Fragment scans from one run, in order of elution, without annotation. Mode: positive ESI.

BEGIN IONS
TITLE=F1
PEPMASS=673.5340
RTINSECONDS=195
329.243 999
367.280 205
389.263 54
673.534 753
END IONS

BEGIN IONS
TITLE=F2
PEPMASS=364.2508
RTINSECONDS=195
57.072 21
71.087 23
253.251 48
254.257 85
255.258 126
273.268 49
323.225 568
327.286 67
328.292 85
329.295 999
346.303 57
347.303 722
364.250 55
END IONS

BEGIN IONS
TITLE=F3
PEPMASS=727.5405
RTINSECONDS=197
309.206 119
323.225 52
383.248 44
443.266 193
607.497 95
667.518 999
727.541 159
END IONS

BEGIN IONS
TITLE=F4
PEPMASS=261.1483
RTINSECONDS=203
57.073 35
59.065 72
98.976 999
99.981 232
137.134 41
140.000 313
140.986 42
141.005 257
158.994 231
159.028 44
159.037 64
159.918 59
160.003 231
160.034 187
198.106 33
200.069 83
201.023 83
201.060 207
219.105 52
220.101 52
242.973 36
END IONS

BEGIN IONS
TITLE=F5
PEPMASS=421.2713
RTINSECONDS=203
59.062 100
71.056 29
113.000 178
143.118 67
143.152 41
169.026 999
231.014 89
250.259 31
256.956 36
256.995 65
257.005 35
262.986 26
298.007 34
300.984 68
301.092 34
310.043 34
314.002 52
326.032 32
333.269 36
338.951 90
338.967 42
339.196 63
339.297 36
360.938 28
360.999 46
361.025 37
361.138 76
361.225 28
368.321 61
368.342 69
385.352 48
386.335 806
386.357 172
403.277 29
403.325 59
404.343 748
END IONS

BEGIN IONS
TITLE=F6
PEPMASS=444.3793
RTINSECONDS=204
59.062 206
85.029 15
88.110 27
139.108 16
165.128 10
185.116 183
203.128 36
297.240 62
301.145 14
309.211 17
310.223 23
311.281 16
311.296 24
315.256 99
323.227 54
324.228 172
383.247 18
384.252 28
384.291 19
385.275 16
386.247 24
386.315 15
395.316 25
399.247 21
409.366 25
426.023 17
427.378 513
444.379 999
END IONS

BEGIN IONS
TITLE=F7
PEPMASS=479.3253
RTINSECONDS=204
59.063 84
88.113 999
89.116 243
479.325 262
END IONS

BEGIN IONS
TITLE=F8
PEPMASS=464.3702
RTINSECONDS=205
74.097 536
88.111 17
173.024 20
207.029 22
223.064 62
292.305 157
310.302 60
341.022 21
405.220 30
423.319 738
423.346 75
429.079 16
429.098 16
431.081 24
446.283 77
446.309 72
446.371 48
447.118 39
447.298 24
447.340 40
464.377 999
END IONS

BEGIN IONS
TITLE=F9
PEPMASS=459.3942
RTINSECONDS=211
59.061 591
69.050 234
85.030 48
301.141 999
301.201 68
400.332 78
442.324 191
459.388 929
END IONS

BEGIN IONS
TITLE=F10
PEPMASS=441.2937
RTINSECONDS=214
59.062 317
84.083 50
88.112 71
172.954 58
173.124 48
283.175 58
301.138 60
307.233 86
321.204 92
323.222 181
338.996 81
339.223 54
340.203 63
346.309 68
370.373 71
380.864 48
380.952 216
381.045 48
381.119 216
381.175 125
381.243 48
381.262 220
381.281 48
383.308 999
388.365 58
405.367 54
406.377 267
409.347 268
423.313 182
423.343 101
423.378 76
423.416 76
424.253 111
424.337 172
424.385 157
424.431 81
END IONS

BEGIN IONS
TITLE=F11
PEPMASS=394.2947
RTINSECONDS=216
57.072 20
71.087 21
72.092 12
88.111 15
89.060 12
113.128 11
115.138 12
116.109 13
116.144 60
122.031 13
131.082 9
149.022 240
150.027 297
151.028 380
152.031 158
167.032 33
168.038 40
169.036 78
170.041 28
195.121 18
227.197 22
262.158 12
280.170 14
281.165 29
282.170 48
310.168 13
320.288 11
341.279 10
349.327 34
359.297 22
376.321 10
376.361 30
377.232 13
377.324 95
377.348 18
394.298 999
END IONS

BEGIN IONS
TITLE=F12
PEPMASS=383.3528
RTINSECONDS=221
57.071 38
67.055 60
81.071 42
104.994 34
109.101 431
127.110 84
157.102 42
191.178 25
239.231 38
239.242 24
301.140 999
302.143 21
365.331 113
366.370 59
END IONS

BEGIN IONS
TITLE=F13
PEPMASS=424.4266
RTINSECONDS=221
70.068 74
133.081 40
239.152 59
308.289 15
323.225 139
323.258 10
336.317 48
336.334 34
338.340 125
367.363 11
367.376 37
381.381 252
389.381 22
406.357 11
407.288 11
407.337 112
424.423 999
END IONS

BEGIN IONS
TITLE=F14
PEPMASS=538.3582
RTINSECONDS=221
62.064 13
88.109 15
119.083 93
149.142 13
167.994 42
177.089 122
193.158 46
207.032 28
223.057 16
235.172 21
237.177 25
253.180 144
279.160 9
295.249 9
341.237 30
386.270 32
386.316 86
387.244 163
387.264 81
397.360 202
404.308 44
480.252 72
480.284 12
520.348 37
520.371 109
521.324 111
521.467 50
538.360 999
END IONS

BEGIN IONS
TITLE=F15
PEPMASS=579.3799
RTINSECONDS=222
184.071 24
301.140 999
561.414 21
END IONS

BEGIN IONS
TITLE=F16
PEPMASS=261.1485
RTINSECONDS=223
54.991 103
69.078 46
98.974 999
99.981 79
140.002 209
141.001 49
142.034 132
149.021 136
158.992 210
159.036 263
159.997 176
160.011 35
160.032 351
201.060 236
201.105 158
219.090 185
242.944 130
244.117 195
END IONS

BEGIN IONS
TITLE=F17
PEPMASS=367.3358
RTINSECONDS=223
57.072 22
81.072 20
88.077 22
88.112 999
89.116 367
145.102 32
157.102 24
159.112 32
280.100 57
322.307 82
322.321 40
367.335 278
END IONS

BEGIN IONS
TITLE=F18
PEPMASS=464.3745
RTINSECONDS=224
74.096 134
86.097 11
124.999 27
165.089 19
181.024 32
184.072 22
292.295 7
423.320 105
429.096 8
429.368 21
446.301 9
446.372 7
447.286 317
447.371 7
464.380 999
END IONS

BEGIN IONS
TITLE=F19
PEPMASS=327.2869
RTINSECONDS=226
57.074 61
59.063 75
67.056 28
71.088 58
81.071 88
85.099 117
95.087 68
98.985 920
111.115 37
123.078 51
150.046 42
151.143 57
152.060 178
152.071 28
153.069 221
163.152 44
168.050 67
174.992 831
184.101 63
202.075 33
215.030 336
226.108 52
228.093 135
229.103 52
233.044 70
237.217 53
239.236 194
250.999 960
251.043 146
251.063 73
286.180 88
309.279 999
309.315 81
310.169 61
310.228 224
327.289 727
END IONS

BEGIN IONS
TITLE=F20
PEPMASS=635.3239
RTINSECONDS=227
163.111 24
219.171 35
223.053 15
241.188 7
243.173 5
271.207 9
279.116 23
335.167 10
361.093 16
411.085 6
417.162 9
467.143 73
523.202 125
575.319 11
579.267 162
618.441 10
633.301 11
635.320 999
END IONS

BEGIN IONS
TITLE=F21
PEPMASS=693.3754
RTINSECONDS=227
59.062 28
301.137 29
302.139 38
303.144 19
413.265 83
414.267 110
415.277 109
578.515 71
578.539 7
633.306 16
676.514 12
693.377 999
END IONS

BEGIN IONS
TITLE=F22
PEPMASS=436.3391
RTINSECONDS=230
71.087 14
113.132 23
149.023 474
167.033 90
261.150 37
279.159 94
377.130 21
391.286 654
436.343 999
END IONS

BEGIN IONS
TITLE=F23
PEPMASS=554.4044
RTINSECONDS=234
111.039 31
129.057 92
147.064 104
147.071 36
185.992 36
239.230 40
266.994 21
281.051 22
369.349 50
385.298 701
403.301 777
494.247 58
494.352 43
519.359 59
519.391 30
536.396 30
536.427 45
537.381 999
554.406 485
END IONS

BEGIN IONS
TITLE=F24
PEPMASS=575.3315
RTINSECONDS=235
149.022 541
150.025 201
161.136 26
185.077 69
205.088 383
206.091 292
278.280 67
279.162 648
280.162 659
558.280 48
575.340 999
END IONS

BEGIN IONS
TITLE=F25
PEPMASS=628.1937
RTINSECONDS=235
207.031 45
223.062 245
241.074 42
266.998 152
281.050 143
297.079 68
341.016 180
355.068 850
371.099 999
389.112 40
429.089 149
445.119 269
593.159 80
611.168 49
628.193 896
END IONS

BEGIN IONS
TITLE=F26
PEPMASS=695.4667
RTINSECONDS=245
59.063 16
163.111 19
219.174 557
242.110 50
305.132 45
415.263 33
416.258 16
417.368 24
429.329 12
460.272 16
460.289 11
489.187 50
566.319 14
580.534 129
580.570 21
591.208 14
593.183 38
622.342 15
622.380 51
622.415 11
635.339 15
635.401 11
678.421 64
678.448 210
693.093 16
695.471 999
END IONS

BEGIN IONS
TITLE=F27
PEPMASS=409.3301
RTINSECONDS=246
57.072 15
71.087 18
113.133 20
149.023 667
150.026 357
167.033 102
168.037 51
262.152 22
279.158 32
280.163 60
391.343 17
392.287 603
409.329 999
END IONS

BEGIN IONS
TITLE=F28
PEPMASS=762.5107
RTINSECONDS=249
179.105 60
184.070 50
219.174 999
220.178 477
577.507 29
689.399 59
745.458 179
END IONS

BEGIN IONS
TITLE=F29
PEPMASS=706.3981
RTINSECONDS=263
88.113 106
184.072 999
301.136 121
316.175 98
316.202 132
391.292 59
394.271 47
413.269 45
420.248 61
427.270 49
427.295 156
428.311 37
521.288 132
521.313 95
543.329 125
580.418 43
586.303 58
586.433 58
591.523 58
591.551 54
591.580 43
603.293 73
646.399 121
671.420 77
671.478 62
689.469 125
689.486 82
689.507 47
END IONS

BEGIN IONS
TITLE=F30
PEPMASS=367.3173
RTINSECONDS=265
88.113 999
89.116 332
280.097 44
322.311 97
367.319 602
END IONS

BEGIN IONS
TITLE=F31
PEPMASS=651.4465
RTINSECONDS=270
104.109 9
130.024 7
198.084 244
219.173 257
220.101 13
261.110 223
301.124 16
302.148 36
413.248 77
416.238 74
416.261 255
547.376 21
589.180 7
591.284 61
591.336 22
606.313 86
634.410 30
634.421 113
651.456 999
END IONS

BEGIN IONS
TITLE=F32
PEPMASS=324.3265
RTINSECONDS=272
86.097 15
149.022 382
205.085 172
279.093 20
279.159 354
307.260 9
324.325 999
END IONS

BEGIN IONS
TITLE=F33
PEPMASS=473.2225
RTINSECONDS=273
147.020 96
147.116 30
165.030 40
210.992 28
229.002 40
305.033 44
361.095 103
417.158 999
473.221 552
END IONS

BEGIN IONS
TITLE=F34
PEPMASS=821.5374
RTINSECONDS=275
219.175 154
350.173 386
384.150 21
385.158 32
387.280 22
430.235 35
431.235 25
512.277 23
568.337 396
603.327 42
674.375 23
730.419 46
784.016 32
786.506 999
804.501 50
804.535 58
818.850 27
END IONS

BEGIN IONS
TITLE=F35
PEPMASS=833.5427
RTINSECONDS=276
163.113 17
213.090 8
217.157 11
219.173 47
346.177 6
361.103 5
417.160 133
486.223 24
498.223 24
524.281 12
542.285 8
562.336 14
592.264 138
630.319 5
648.331 66
704.394 53
742.440 10
760.448 7
798.507 20
816.513 8
833.541 999
END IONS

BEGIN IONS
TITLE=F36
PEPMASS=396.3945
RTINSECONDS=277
59.063 859
109.102 46
118.089 21
211.172 37
211.200 55
215.140 37
295.205 81
343.234 23
351.346 124
361.278 168
379.148 25
379.364 74
396.395 999
END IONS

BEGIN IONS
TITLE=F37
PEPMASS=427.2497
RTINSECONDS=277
88.110 8
88.115 7
105.029 6
149.020 7
164.984 97
178.964 8
178.999 156
180.981 11
185.120 10
192.981 8
195.000 34
217.015 6
247.063 113
261.079 45
262.976 22
323.033 10
329.142 21
345.167 5
367.341 16
382.362 11
383.177 15
392.363 11
409.360 17
410.391 30
410.413 35
427.253 999
END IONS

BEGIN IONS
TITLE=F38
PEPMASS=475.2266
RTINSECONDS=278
147.020 68
147.115 22
148.023 34
149.027 20
165.030 24
210.992 24
229.002 22
231.006 21
305.032 27
335.177 33
361.101 31
362.101 42
363.100 61
417.159 107
418.161 331
419.164 999
475.228 719
END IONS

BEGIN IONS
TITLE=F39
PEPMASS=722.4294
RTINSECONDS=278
101.108 6
102.128 221
509.180 18
565.252 15
621.308 226
722.425 999
END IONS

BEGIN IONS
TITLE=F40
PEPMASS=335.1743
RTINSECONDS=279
57.071 32
121.097 12
121.109 16
123.114 12
128.954 18
149.022 52
149.034 28
157.108 9
159.087 18
193.041 47
197.127 10
205.050 10
213.169 42
215.136 16
215.143 21
223.049 79
227.083 27
228.147 16
231.176 16
239.074 22
243.177 132
256.968 49
261.124 23
265.128 23
266.115 17
269.181 23
269.194 18
271.205 248
277.138 42
279.114 168
281.125 24
281.141 36
283.124 12
283.147 64
318.201 19
335.179 999
END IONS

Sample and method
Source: Mus musculus
Sample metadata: treatment: high-fat diet, diet reversed to control; material: sciatic nerve; time: 24 weeks of age; strain: C57BL/6
Title: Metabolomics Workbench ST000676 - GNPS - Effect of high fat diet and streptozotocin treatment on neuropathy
